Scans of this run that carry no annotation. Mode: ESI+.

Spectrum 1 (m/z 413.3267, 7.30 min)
      Mass  Intensity
    85.103          6
   121.101          7
   157.097          7
   175.150         10
   193.192          9
   291.202         10
   304.822          9
   352.184          5
   366.393          6
   413.329        100

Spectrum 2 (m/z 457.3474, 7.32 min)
      Mass  Intensity
   166.097          5
   171.082          5
   177.120         10
   201.092          5
   225.035          4
   287.194          4
   415.389          4
   416.930          5
   455.216          7
   457.353        100

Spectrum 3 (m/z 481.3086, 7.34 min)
      Mass  Intensity
   120.069          5
   135.092          6
   166.097          6
   177.112         22
   221.224          6
   283.266         49
   284.267         23
   298.172          6
   479.342          6
   481.308        100

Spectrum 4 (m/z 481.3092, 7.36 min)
      Mass  Intensity
    89.061          3
   133.088          7
   177.111          4
   221.136          3
   283.265         29
   284.271          9
   456.963          2
   469.328          2
   479.332          5
   481.307        100

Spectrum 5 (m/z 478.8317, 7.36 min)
      Mass  Intensity
   130.850         18
   133.089          9
   177.112         14
   239.241         16
   245.118         10
   283.262        100
   284.272         20
   313.095         10
   443.359          9
   477.271          8

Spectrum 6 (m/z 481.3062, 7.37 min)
      Mass  Intensity
    89.062          5
   133.087          7
   134.087          2
   179.137          2
   217.196          3
   283.264         36
   284.262          5
   479.262          2
   479.323          3
   481.308        100

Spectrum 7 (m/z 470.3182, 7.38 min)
      Mass  Intensity
    88.044         10
   109.101         12
   283.265        100
   284.283         13
   351.223         12
   361.205         11
   411.314         14
   455.363         10
   468.336         20
   470.321         18

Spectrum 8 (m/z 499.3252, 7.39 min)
      Mass  Intensity
   133.087          6
   171.146          7
   210.191          7
   283.264         16
   284.260          9
   321.278          6
   372.315          8
   436.311          6
   469.306          6
   499.321        100

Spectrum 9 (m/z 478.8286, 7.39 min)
      Mass  Intensity
    89.062         40
   119.051         24
   166.089         23
   181.127         29
   255.183         28
   255.227         82
   256.231         24
   269.207         22
   283.264        100
   436.360         22

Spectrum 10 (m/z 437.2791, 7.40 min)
      Mass  Intensity
    97.098         11
    98.986         38
   109.108         10
   137.132          9
   147.119         11
   235.236         11
   283.258         30
   317.248         14
   377.276         16
   437.285        100

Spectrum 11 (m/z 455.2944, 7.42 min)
      Mass  Intensity
   103.039         12
   113.136          8
   134.091          9
   250.088         10
   283.278         10
   306.239          8
   309.196         13
   393.354          7
   441.957          7
   455.298        100

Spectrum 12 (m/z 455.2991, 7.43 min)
      Mass  Intensity
    85.103         10
   184.098          6
   239.237         14
   253.165          7
   273.171          8
   321.392          9
   352.868          8
   373.787          8
   411.266          8
   455.299        100

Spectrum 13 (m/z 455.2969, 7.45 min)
      Mass  Intensity
    98.983          4
   138.980          4
   142.166          7
   149.095          5
   193.198          4
   214.016          4
   283.258          6
   395.722          4
   453.319          4
   455.299        100

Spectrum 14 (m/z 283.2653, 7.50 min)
      Mass  Intensity
   137.133          7
   157.102          6
   193.059          5
   203.181          6
   226.896          5
   247.240          4
   259.895          8
   283.262        100

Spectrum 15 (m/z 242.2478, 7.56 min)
      Mass  Intensity
    85.102         41
   242.249        100

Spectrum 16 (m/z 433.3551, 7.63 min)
      Mass  Intensity
    98.984         10
   195.138          4
   282.286          3
   283.211          5
   283.264        100
   284.264         24

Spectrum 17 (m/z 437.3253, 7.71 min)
      Mass  Intensity
    89.058          4
    98.983         30
   110.064          4
   157.100          3
   182.051          4
   215.011          4
   239.180          5
   312.718          3
   435.305          7
   437.322        100

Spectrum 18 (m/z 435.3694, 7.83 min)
      Mass  Intensity
    98.985        100
   116.997         22
   150.067          9
   151.076         12
   156.997          9
   191.180          9
   260.973          8
   267.183          8
   415.348         15
   433.293         15

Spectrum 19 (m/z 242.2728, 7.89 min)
      Mass  Intensity
    85.086         36
    85.102        100
   149.136         32
   151.012         37
   203.122         37

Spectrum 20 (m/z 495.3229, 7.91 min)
      Mass  Intensity
    89.062         12
   131.076          6
   133.086         14
   155.101          5
   177.113         10
   311.297         56
   312.301         13
   493.230          6
   493.543          8
   495.323        100

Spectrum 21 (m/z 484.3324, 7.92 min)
      Mass  Intensity
   117.094         14
   188.109         15
   195.123          9
   243.158         11
   289.245         12
   311.299        100
   312.300         18
   369.906         15
   481.365         18
   482.340         12

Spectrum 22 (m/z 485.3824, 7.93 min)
      Mass  Intensity
    89.060          5
   125.135          6
   134.086          4
   254.137          5
   267.269         10
   311.293         19
   312.299          4
   333.195          5
   429.301          6
   485.379        100

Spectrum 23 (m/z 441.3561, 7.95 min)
      Mass  Intensity
   159.097          5
   165.166          6
   173.133          6
   210.967          8
   267.265         11
   312.306          6
   396.288          6
   438.492          7
   439.507          8
   441.353        100

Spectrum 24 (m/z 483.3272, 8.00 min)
      Mass  Intensity
   115.112          7
   173.154          8
   203.162          6
   282.879          7
   311.296          5
   353.043          6
   419.267          7
   481.248          6
   481.347          9
   483.334        100

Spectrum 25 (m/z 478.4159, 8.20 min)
      Mass  Intensity
   109.098          4
   214.131          4
   296.214          3
   311.236          4
   311.295        100
   312.303         33
   417.360          4
   461.381          9
   462.380          5
   463.374          4

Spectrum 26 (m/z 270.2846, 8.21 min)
      Mass  Intensity
   270.280        100
   270.310         39

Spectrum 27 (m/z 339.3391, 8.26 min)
      Mass  Intensity
    97.107          7
   149.135          8
   209.191          7
   219.174          9
   244.182         10
   291.152          7
   298.312        100
   299.313          8
   337.159          7
   337.327         11

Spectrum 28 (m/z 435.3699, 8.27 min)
      Mass  Intensity
    98.985        100
   116.995         15
   166.097          8
   178.997         10
   180.004         11
   269.086          9
   283.081          8
   311.305          7
   421.792          8
   433.310          8

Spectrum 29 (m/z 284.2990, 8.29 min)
      Mass  Intensity
   121.103         71
   139.074         79
   195.176        100
   208.888         92

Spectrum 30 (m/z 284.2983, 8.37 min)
      Mass  Intensity
    83.085          6
    85.105          5
   131.084          4
   142.126          3
   167.183          3
   212.101          4
   242.253          3
   247.243          3
   284.295        100

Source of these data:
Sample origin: Homo sapiens
Mass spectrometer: maXis
Study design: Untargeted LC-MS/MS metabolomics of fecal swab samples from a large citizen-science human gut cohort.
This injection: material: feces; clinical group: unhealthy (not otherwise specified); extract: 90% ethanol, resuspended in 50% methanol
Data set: AmericanGut3K dataset
MassIVE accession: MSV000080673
